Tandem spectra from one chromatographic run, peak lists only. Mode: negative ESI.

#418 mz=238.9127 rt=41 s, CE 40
strong (>30%): 116.929 202.079 203.087 223.028
medium (5-30%): 59.014 74.991 91.022 142.925 176.896 194.906 201.071 238.913
weak (<5%): 61.988 93.002 115.921 149.010 202.103 206.998 220.902 223.000 223.057

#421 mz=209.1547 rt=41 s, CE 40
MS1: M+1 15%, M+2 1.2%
strong (>30%): 201.071 202.079 203.087 209.155
medium (5-30%): 134.894
weak (<5%): 99.926 150.820 203.051

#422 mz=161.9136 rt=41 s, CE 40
strong (>30%): 115.921 117.929
medium (5-30%): 143.925 161.914
weak (<5%): 118.926 120.031

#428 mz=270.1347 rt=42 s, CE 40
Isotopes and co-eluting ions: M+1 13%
strong (>30%): 202.079 203.087
medium (5-30%): 201.072 270.136
weak (<5%): 149.906 183.066 202.103 207.104

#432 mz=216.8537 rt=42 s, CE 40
strong (>30%): 59.014 116.929 199.851 202.079 203.087 216.854
medium (5-30%): 61.988 174.993 201.071
weak (<5%): 99.926 199.875

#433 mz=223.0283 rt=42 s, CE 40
strong (>30%): 202.079 203.087
medium (5-30%): 74.991 150.010 201.072 207.996
weak (<5%): 61.989 93.002 149.010 205.886 217.806

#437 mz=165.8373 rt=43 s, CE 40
strong (>30%): 165.837
medium (5-30%): 79.958
weak (<5%): 116.968 139.891

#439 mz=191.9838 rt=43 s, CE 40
strong (>30%): 59.014 74.007
medium (5-30%): 61.989 145.865 146.864

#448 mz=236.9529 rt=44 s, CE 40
strong (>30%): 59.014 116.929 202.079 203.087
medium (5-30%): 60.017 201.071
weak (<5%): 89.978 123.150 133.968 134.853 162.916 177.903 177.960 194.982

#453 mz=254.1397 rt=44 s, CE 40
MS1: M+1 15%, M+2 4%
strong (>30%): 180.066 202.079 203.087
medium (5-30%): 167.072 197.069 201.072 210.157 254.141
weak (<5%): 59.024 93.857

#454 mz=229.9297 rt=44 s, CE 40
strong (>30%): 201.072 202.079 203.087
weak (<5%): 167.856 202.978

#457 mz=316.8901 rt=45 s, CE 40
strong (>30%): 116.929 201.072 202.079 203.087
medium (5-30%): 176.895 194.906 229.160
weak (<5%): 59.014 203.052 273.153

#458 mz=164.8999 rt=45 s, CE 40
strong (>30%): 149.010 164.901
medium (5-30%): 63.016 68.991

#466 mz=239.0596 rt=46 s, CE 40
strong (>30%): 203.087 223.029
medium (5-30%): 59.014 91.022 93.001 116.929 142.925 194.906 201.072 202.079
weak (<5%): 61.989 74.991 115.921 149.010 176.896 206.997 220.902 222.999

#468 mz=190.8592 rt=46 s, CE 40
strong (>30%): 144.866
medium (5-30%): 61.988 99.926 131.973
weak (<5%): 59.014 63.988 107.141 147.082 190.859

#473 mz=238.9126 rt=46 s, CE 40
strong (>30%): 202.079 203.087 223.028
medium (5-30%): 59.014 74.991 91.022 116.928 142.925 194.906 201.072 238.913
weak (<5%): 61.988 93.002 115.921 149.010 176.896 220.903 223.000

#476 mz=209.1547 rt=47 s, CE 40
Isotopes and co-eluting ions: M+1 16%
strong (>30%): 202.079 203.087 209.155
medium (5-30%): 99.926 134.895 201.071
weak (<5%): 61.085 157.013

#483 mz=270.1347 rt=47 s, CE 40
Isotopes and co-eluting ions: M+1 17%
strong (>30%): 201.071 202.079 203.087
medium (5-30%): 139.076 270.136
weak (<5%): 75.889 138.068

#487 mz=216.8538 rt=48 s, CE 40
strong (>30%): 59.014 116.929 199.851 202.079 203.087 216.854
medium (5-30%): 61.989 174.992 201.071
weak (<5%): 99.926 116.018 132.983 201.030

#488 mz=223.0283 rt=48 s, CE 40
strong (>30%): 202.079 203.086
medium (5-30%): 74.991 93.001 149.009 150.010 201.071 207.998
weak (<5%): 56.952 61.988

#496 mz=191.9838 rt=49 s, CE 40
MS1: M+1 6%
strong (>30%): 59.014 74.007
medium (5-30%): 91.998 132.971 146.864

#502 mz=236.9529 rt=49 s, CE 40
strong (>30%): 59.014 116.929 202.079 203.087
medium (5-30%): 60.017 133.968 194.982 201.072
weak (<5%): 89.978 100.934 162.917 177.903 177.959 190.814 202.979 208.860

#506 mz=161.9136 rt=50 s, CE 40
strong (>30%): 115.921 117.929
medium (5-30%): 143.925 161.914
weak (<5%): 116.929 118.926

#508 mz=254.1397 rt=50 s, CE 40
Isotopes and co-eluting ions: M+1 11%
strong (>30%): 202.079 203.087
medium (5-30%): 167.072 180.067 201.072 254.140
weak (<5%): 110.035 197.070

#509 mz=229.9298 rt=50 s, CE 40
strong (>30%): 201.072 202.079 203.087
weak (<5%): 130.831 180.922

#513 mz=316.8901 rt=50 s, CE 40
strong (>30%): 116.929 202.079 203.087
medium (5-30%): 194.906 201.072 229.159
weak (<5%): 73.019 114.094 176.895 273.150

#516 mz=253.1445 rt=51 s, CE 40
strong (>30%): 201.071 202.079 203.087
medium (5-30%): 171.103 209.155

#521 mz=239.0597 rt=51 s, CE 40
strong (>30%): 202.079 203.087 223.028
medium (5-30%): 59.014 91.022 93.001 116.929 142.925 194.906 201.071
weak (<5%): 61.989 74.991 115.921 149.011 176.894 202.056 206.997 220.902 223.000 223.057

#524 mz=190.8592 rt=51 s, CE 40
strong (>30%): 144.866
medium (5-30%): 57.976 61.988 131.973
weak (<5%): 138.900

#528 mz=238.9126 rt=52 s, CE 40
strong (>30%): 202.079 203.087 223.028
medium (5-30%): 59.014 74.991 91.022 116.929 142.925 194.906 201.072 238.913
weak (<5%): 93.002 115.921 149.010 176.896 223.000 223.057

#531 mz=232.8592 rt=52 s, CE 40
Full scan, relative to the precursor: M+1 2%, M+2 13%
strong (>30%): 57.976 168.915 174.884 232.859
medium (5-30%): 110.940 202.079 203.087
weak (<5%): 201.071

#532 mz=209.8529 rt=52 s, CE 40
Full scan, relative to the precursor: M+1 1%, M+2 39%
strong (>30%): 57.976 209.853
medium (5-30%): 201.071 202.079 203.087
weak (<5%): 99.926

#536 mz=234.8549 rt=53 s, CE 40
strong (>30%): 57.976 59.014 202.079 203.087 234.855
medium (5-30%): 59.972 110.940 131.973 168.915 174.885 175.963 176.880 201.072
weak (<5%): 87.983 170.911 199.852 203.111

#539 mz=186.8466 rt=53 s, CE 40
strong (>30%): 57.976 186.847
medium (5-30%): 129.056
weak (<5%): 74.962 168.183

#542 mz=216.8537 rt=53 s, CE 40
strong (>30%): 59.014 116.929 199.851 201.072 202.079 203.087 216.854
medium (5-30%): 61.988 174.993
weak (<5%): 64.013 75.081 99.926

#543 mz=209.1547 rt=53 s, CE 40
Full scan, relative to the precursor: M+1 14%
strong (>30%): 57.976 201.071 202.079 203.087 209.155
medium (5-30%): 134.895
weak (<5%): 99.926

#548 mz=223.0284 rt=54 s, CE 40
strong (>30%): 201.071 202.079 203.087
medium (5-30%): 74.991 149.010 150.011 207.997
weak (<5%): 74.962 93.001 202.978

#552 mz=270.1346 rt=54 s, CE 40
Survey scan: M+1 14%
strong (>30%): 201.071 202.079 203.087
medium (5-30%): 270.136
weak (<5%): 91.965 108.893 167.163 207.103

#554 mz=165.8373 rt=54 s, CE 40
strong (>30%): 165.838
medium (5-30%): 79.958 108.046 138.056
weak (<5%): 50.968 78.101 89.964

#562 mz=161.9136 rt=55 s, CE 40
strong (>30%): 115.921 117.928
medium (5-30%): 143.925 161.914
weak (<5%): 116.929 118.925 120.032

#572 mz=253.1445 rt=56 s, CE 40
strong (>30%): 201.071 202.079 203.087
medium (5-30%): 209.155
weak (<5%): 53.017 83.025 89.058 171.103

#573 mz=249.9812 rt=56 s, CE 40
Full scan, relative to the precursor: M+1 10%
strong (>30%): 202.079 203.087
medium (5-30%): 99.926 100.933 136.041 164.036 201.071 203.977 207.883 249.981
weak (<5%): 77.045 123.867

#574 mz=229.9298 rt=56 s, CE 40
strong (>30%): 202.079 203.087
medium (5-30%): 201.071
weak (<5%): 59.932 80.897 177.067 215.221

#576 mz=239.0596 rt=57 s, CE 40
strong (>30%): 202.079 203.087 223.028
medium (5-30%): 59.014 74.991 91.022 93.001 116.928 194.906 201.071
weak (<5%): 115.921 142.925 149.010 176.896 220.904 222.999 223.056

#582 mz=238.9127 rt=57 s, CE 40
strong (>30%): 202.079 203.087 223.029
medium (5-30%): 59.014 74.991 91.022 116.929 142.925 194.906 201.072 238.913
weak (<5%): 61.989 93.002 115.921 149.010 176.896 206.998 223.007 223.057

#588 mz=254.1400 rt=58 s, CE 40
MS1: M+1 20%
strong (>30%): 202.079 203.087
medium (5-30%): 61.989 167.072 180.067 197.071 201.072 254.140
weak (<5%): 210.158 237.090 245.859

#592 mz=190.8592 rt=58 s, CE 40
strong (>30%): 144.866
medium (5-30%): 61.988 63.890 72.096 75.927 116.929 124.829 131.973 163.186

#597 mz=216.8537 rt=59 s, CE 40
strong (>30%): 59.014 116.929 199.851 202.079 203.087 216.854
medium (5-30%): 99.927 174.993 201.071
weak (<5%): 61.988 129.858 202.980

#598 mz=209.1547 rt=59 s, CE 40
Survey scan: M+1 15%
strong (>30%): 201.072 202.079 203.087 209.155
medium (5-30%): 134.895
weak (<5%): 99.926 203.050

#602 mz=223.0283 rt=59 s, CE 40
strong (>30%): 201.072 202.079 203.087
medium (5-30%): 74.991 75.990 93.001 150.010 207.998
weak (<5%): 61.988 94.001 145.956 149.010 192.816 202.977

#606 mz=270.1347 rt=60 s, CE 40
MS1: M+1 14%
strong (>30%): 202.079 203.087
medium (5-30%): 201.072 270.135
weak (<5%): 138.069 139.077 207.103 223.134

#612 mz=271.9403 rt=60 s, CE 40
strong (>30%): 202.079 203.087
medium (5-30%): 167.930 169.910 185.940 201.072 211.919 229.930
weak (<5%): 167.901 187.919 202.103 202.977 203.034 216.899 218.829 242.227

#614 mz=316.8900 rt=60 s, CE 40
strong (>30%): 116.929 202.079 203.087
medium (5-30%): 194.907 201.071 229.160
weak (<5%): 59.014 106.105 117.989 165.921 184.895 184.935 202.058 202.103 203.032 213.945 249.982

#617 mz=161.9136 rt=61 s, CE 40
strong (>30%): 115.921 117.929
medium (5-30%): 143.926 161.914
weak (<5%): 116.930 118.926 120.032 125.001

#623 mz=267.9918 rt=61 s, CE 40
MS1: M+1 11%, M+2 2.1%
strong (>30%): 116.929 201.072 202.079 203.087
medium (5-30%): 100.934 138.056 166.051
weak (<5%): 96.940 99.926 164.036 193.865 203.975 249.983 267.992

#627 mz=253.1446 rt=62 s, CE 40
strong (>30%): 201.072 202.079 203.087
medium (5-30%): 209.155
weak (<5%): 183.787 202.059 202.978

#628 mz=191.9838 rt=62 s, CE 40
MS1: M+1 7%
strong (>30%): 59.014
medium (5-30%): 61.988 75.995 145.865 146.864

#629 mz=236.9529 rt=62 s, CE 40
strong (>30%): 59.014 116.929 202.079 203.087
medium (5-30%): 60.018 133.968 201.071
weak (<5%): 99.926 114.934 137.910 177.959 190.848 192.910 192.985 194.981

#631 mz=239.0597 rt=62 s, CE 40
strong (>30%): 202.079 203.087 223.028
medium (5-30%): 59.014 74.991 91.022 93.001 116.928 142.925 194.906 201.071
weak (<5%): 115.921 149.010 157.087 206.996 220.903 223.000

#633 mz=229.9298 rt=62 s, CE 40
strong (>30%): 202.079 203.087
medium (5-30%): 201.072
weak (<5%): 61.988

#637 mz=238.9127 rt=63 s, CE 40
strong (>30%): 202.079 203.087 223.028
medium (5-30%): 59.014 74.991 91.022 116.929 142.925 194.906 201.071 238.913
weak (<5%): 61.989 93.002 115.921 149.009 157.087 176.896 220.902 223.000 223.057

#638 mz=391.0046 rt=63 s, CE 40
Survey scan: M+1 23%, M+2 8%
strong (>30%): 202.079 203.087 271.076 391.005
medium (5-30%): 201.071 243.082
weak (<5%): 73.891 79.957 90.941 203.051 333.397 373.773

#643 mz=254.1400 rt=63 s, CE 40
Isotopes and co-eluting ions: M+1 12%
strong (>30%): 202.079 203.087
medium (5-30%): 167.071 180.067 197.070 201.072 254.140
weak (<5%): 76.941 202.057 237.888

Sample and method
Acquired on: Thermo Orbitrap Exploris 120
Run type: pooled QC
This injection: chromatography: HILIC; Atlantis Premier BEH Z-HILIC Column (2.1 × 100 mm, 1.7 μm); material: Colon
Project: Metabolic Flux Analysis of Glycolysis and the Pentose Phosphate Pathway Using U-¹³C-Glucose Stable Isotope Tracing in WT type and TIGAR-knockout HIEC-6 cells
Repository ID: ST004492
